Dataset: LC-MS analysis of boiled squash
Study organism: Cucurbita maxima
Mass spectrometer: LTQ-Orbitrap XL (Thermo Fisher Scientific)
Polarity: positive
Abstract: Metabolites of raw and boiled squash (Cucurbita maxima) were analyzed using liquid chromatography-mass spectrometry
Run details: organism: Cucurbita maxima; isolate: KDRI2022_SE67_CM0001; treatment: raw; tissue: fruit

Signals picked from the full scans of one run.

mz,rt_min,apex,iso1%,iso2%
473.180,22.13,9.2e4,-,-
245.138,22.13,8.2e4,-,-
407.191,22.13,7.8e4,-,-
572.306,22.16,5.3e5,34,-
414.233,22.16,3.9e5,16,-
319.190,22.16,2.3e5,21,-
549.230,22.16,2.1e5,22,-
527.248,22.16,1.6e5,26,-
442.264,22.16,1.5e5,-,-
347.185,22.16,1.0e5,-,-
1070.517,22.16,1.0e5,52,-
209.153,22.18,5.9e5,-,-
374.144,22.18,4.4e5,16,-
402.176,22.18,1.9e5,-,-
572.234,22.18,1.7e5,-,-
458.275,22.21,1.1e5,23,-
430.243,22.21,7.3e4,-,-
438.270,22.24,1.1e5,19,-
410.238,22.24,1.1e5,24,-
231.159,22.24,1.1e5,-,-
393.212,22.24,9.6e4,-,-
411.199,22.27,5.5e5,20,-
794.453,22.27,3.2e5,41,-
799.409,22.27,2.3e5,38,-
227.164,22.27,1.7e5,17,-
389.217,22.27,1.5e5,-,-
307.102,22.27,1.4e5,-,-
427.173,22.27,7.9e4,19,-
815.991,22.32,7.7e4,-,-
235.175,22.35,1.5e5,-,-
102.128,22.38,7.3e5,-,-
144.982,22.38,6.7e5,-,-
158.003,22.41,6.0e5,-,-
554.244,22.49,2.8e5,24,-
582.275,22.49,9.9e4,-,-
375.165,22.49,8.8e4,-,-
181.122,22.52,6.9e5,10,-
235.185,22.52,1.8e5,-,-
437.142,22.54,7.0e5,22,-
846.339,22.54,5.2e5,46,11
728.276,22.54,3.4e5,31,8
163.060,22.54,2.8e5,-,-
289.092,22.54,2.6e5,12,-
485.123,22.54,2.1e5,18,-
415.160,22.54,2.1e5,22,-
348.129,22.54,2.1e5,13,-
235.175,22.54,1.6e5,-,-
379.139,22.54,1.5e5,19,-
1017.492,22.54,1.3e5,118,-
127.039,22.54,1.3e5,-,-
476.074,22.54,1.2e5,22,43
1023.434,22.54,1.1e5,60,22
459.124,22.54,1.1e5,18,-
271.081,22.54,1.0e5,-,-
453.115,22.54,1.0e5,-,-
829.313,22.54,9.2e4,-,-
851.295,22.54,9.2e4,44,-
756.307,22.54,9.0e4,41,-
227.057,22.54,7.7e4,-,-
102.128,22.57,6.5e5,-,-
536.234,22.57,1.7e5,-,-
595.166,22.57,1.6e5,25,-
469.079,22.57,9.0e4,19,-
1275.572,22.62,9.7e4,78,25
705.253,22.62,9.7e4,50,-
683.292,22.62,8.7e4,41,-
366.645,22.62,7.8e4,41,-
315.134,22.65,3.0e5,15,-
252.086,22.65,2.6e5,14,-
412.217,22.65,1.6e5,-,-
440.249,22.65,9.8e4,-,-
356.097,22.67,1.8e5,13,-
225.148,22.70,3.1e5,13,-
387.201,22.70,1.7e5,22,-
409.183,22.70,1.4e5,-,-
670.234,22.73,1.1e5,29,-
473.202,22.75,2.8e5,24,-
695.292,22.75,9.9e4,40,-
518.260,22.75,7.8e4,25,-
665.282,22.78,3.1e5,37,-
592.260,22.78,1.9e5,27,-
377.159,22.78,1.7e5,19,-
251.128,22.78,1.6e5,-,-
359.149,22.78,1.3e5,-,-
233.117,22.78,1.2e5,-,-
346.131,22.78,1.0e5,36,-
313.143,22.78,7.4e4,-,-
574.249,22.80,5.9e5,29,5
528.244,22.80,3.9e5,24,-
393.154,22.80,1.9e5,18,-
602.281,22.80,1.6e5,27,-
375.144,22.80,8.1e4,-,-
556.275,22.80,7.9e4,-,-
202.126,22.83,5.8e5,-,-
462.197,22.83,5.2e5,22,-
490.228,22.83,2.7e5,21,-
676.354,22.83,1.1e5,-,-
524.270,22.83,8.6e4,-,-
144.982,22.85,6.7e5,-,-
158.003,22.85,6.4e5,-,-
171.149,22.85,5.5e5,-,-
247.133,22.85,4.8e5,13,-
449.178,22.85,4.1e5,21,-
265.143,22.85,3.9e5,18,-
427.196,22.85,2.8e5,22,-
495.197,22.88,1.5e5,26,-
365.196,22.88,1.2e5,21,-
133.065,23.00,1.7e5,-,-
438.233,23.05,4.1e5,18,-
247.184,23.05,3.0e5,-,-
354.176,23.05,1.9e5,13,-
466.264,23.05,1.4e5,23,-
478.207,23.05,1.3e5,21,-
281.117,23.05,8.8e4,-,-
158.003,23.08,6.0e5,-,-
319.129,23.11,1.5e5,15,-
235.175,23.14,1.7e5,-,-
475.217,23.14,1.2e5,24,-
434.275,23.14,7.2e4,-,-
158.003,23.17,6.6e5,-,-
712.355,23.17,2.4e5,44,-
209.154,23.17,1.9e5,11,-
666.285,23.17,8.9e4,-,-
552.280,23.17,7.4e4,-,-
191.143,23.20,7.4e4,14,-
658.343,23.23,2.6e5,30,-
369.191,23.25,2.6e5,15,-
414.248,23.25,1.6e5,25,-
538.228,23.25,7.6e4,25,-
686.375,23.25,7.3e4,37,-
488.212,23.28,9.6e4,-,-
440.249,23.31,5.5e5,21,-
377.180,23.31,5.3e5,19,-
205.122,23.31,2.2e5,13,-
842.402,23.31,1.1e5,-,-
307.102,23.31,9.9e4,-,-
471.186,23.31,9.3e4,-,-
417.173,23.31,9.0e4,-,-
455.149,23.31,7.2e4,-,-
878.402,23.34,4.1e5,48,-
453.173,23.34,3.9e5,21,-
861.375,23.34,3.1e5,46,-
143.070,23.34,2.8e5,-,-
1025.507,23.34,1.6e5,102,-
413.180,23.34,1.4e5,24,-
501.155,23.34,1.1e5,-,-
492.105,23.34,1.1e5,-,-
215.107,23.34,9.6e4,-,-
1039.465,23.34,7.7e4,65,-
191.107,23.34,7.6e4,-,-
906.433,23.34,7.4e4,-,-
317.149,23.36,5.6e5,18,-
695.292,23.36,2.4e5,35,8
235.186,23.36,1.6e5,19,-
492.244,23.36,1.5e5,-,-
380.218,23.36,1.4e5,-,-
347.185,23.36,1.0e5,-,-
544.275,23.36,9.7e4,31,-
778.313,23.36,9.0e4,49,-
520.275,23.36,8.3e4,-,-
335.160,23.36,7.9e4,-,-
693.277,23.36,7.5e4,-,-
434.238,23.39,2.2e5,22,-
462.270,23.39,9.3e4,-,-
144.982,23.48,7.0e5,-,-
371.206,23.48,5.6e5,16,-
712.355,23.48,3.6e5,37,8
689.279,23.48,1.2e5,40,-
443.170,23.48,8.0e4,23,-
416.264,23.50,7.0e5,20,-
430.243,23.50,1.0e5,-,-
158.003,23.56,7.0e5,-,-
144.982,23.59,6.8e5,-,-
660.286,23.59,1.6e5,30,-
291.097,23.59,1.0e5,-,-
688.317,23.59,7.9e4,24,-
534.218,23.62,5.6e5,24,-
499.181,23.62,4.7e5,21,-
412.217,23.62,2.7e5,19,-
562.249,23.62,2.0e5,22,-
440.249,23.62,1.6e5,20,-
377.180,23.62,1.4e5,-,-
271.154,23.65,3.2e5,10,-
478.264,23.65,3.2e5,25,-
253.143,23.65,2.6e5,13,-
217.191,23.65,1.9e5,9,-
1096.578,23.65,1.2e5,9,-
455.189,23.65,1.2e5,16,-
433.207,23.65,1.1e5,-,-
742.292,23.65,8.3e4,43,-
1097.151,23.65,7.6e4,-,-
172.133,23.68,1.8e5,10,-
1096.721,23.68,1.6e5,-,-
676.317,23.68,9.5e4,-,-
1096.434,23.68,7.6e4,-,-
1096.864,23.71,1.3e5,-,-
1097.008,23.71,1.2e5,-,-
497.199,23.76,4.7e5,24,-
966.455,23.76,1.4e5,51,-
321.144,23.76,1.1e5,-,-
